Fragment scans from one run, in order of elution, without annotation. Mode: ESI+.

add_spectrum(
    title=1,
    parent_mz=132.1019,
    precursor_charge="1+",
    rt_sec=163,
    peaks={
    88.075: 100,
    70.065: 45,
    72.081: 41,
    114.090: 25,
    132.102: 24,
    58.065: 3,
    55.055: 3
}
)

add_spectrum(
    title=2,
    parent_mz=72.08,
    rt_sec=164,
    peaks={
    72.081: 100,
    55.055: 62,
    57.058: 35,
    56.050: 5,
    65.882: 4,
    68.221: 4,
    57.611: 3,
    53.277: 3
}
)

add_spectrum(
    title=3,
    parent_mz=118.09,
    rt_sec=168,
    peaks={
    118.086: 100,
    58.065: 50,
    59.073: 12,
    64.958: 6,
    64.014: 5
}
)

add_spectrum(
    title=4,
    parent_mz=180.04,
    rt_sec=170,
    peaks={
    56.965: 100,
    116.002: 15,
    105.034: 11,
    97.991: 5,
    70.016: 3
}
)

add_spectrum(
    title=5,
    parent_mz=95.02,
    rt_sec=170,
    peaks={
    53.998: 100,
    54.034: 82
}
)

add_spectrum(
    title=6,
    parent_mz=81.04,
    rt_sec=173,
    peaks={
    54.034: 100,
    53.998: 46
}
)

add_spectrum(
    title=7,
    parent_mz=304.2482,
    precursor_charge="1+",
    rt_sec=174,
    peaks={
    111.116: 100,
    69.070: 73,
    199.169: 11,
    55.055: 11,
    53.003: 6,
    91.054: 3,
    83.086: 3
}
)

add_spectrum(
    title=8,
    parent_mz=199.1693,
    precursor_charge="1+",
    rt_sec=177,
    peaks={
    69.070: 100,
    111.116: 76,
    55.054: 18,
    158.155: 11,
    53.002: 9,
    102.091: 3,
    71.049: 2,
    102.061: 2
}
)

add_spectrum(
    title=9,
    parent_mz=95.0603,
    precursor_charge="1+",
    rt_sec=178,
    peaks={
    53.998: 100,
    54.034: 79,
    95.060: 20,
    68.050: 3,
    67.029: 3
}
)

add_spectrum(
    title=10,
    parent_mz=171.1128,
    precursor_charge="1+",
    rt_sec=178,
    peaks={
    125.108: 100,
    171.113: 89,
    72.045: 28,
    89.071: 13,
    57.057: 12,
    84.081: 11,
    55.054: 10,
    108.080: 9,
    83.085: 4,
    69.070: 3,
    154.087: 3,
    112.076: 2
}
)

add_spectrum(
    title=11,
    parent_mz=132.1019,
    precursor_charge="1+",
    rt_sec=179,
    peaks={
    88.075: 100,
    70.065: 48,
    114.091: 31,
    72.081: 30,
    132.102: 22,
    55.055: 5,
    87.092: 3
}
)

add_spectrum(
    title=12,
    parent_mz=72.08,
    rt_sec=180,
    peaks={
    72.081: 100,
    55.055: 60,
    57.057: 33,
    56.050: 5,
    53.039: 4
}
)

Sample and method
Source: Homo sapiens
Acquired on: Q Exactive
Sample: smoking: NonSmoker; material: urine; extract: chloroform/methanol/water (1:3:1); method: pHILIC, Q Exactive, positive mode MS/MS; clinical group: resistant hypertension patients
Project: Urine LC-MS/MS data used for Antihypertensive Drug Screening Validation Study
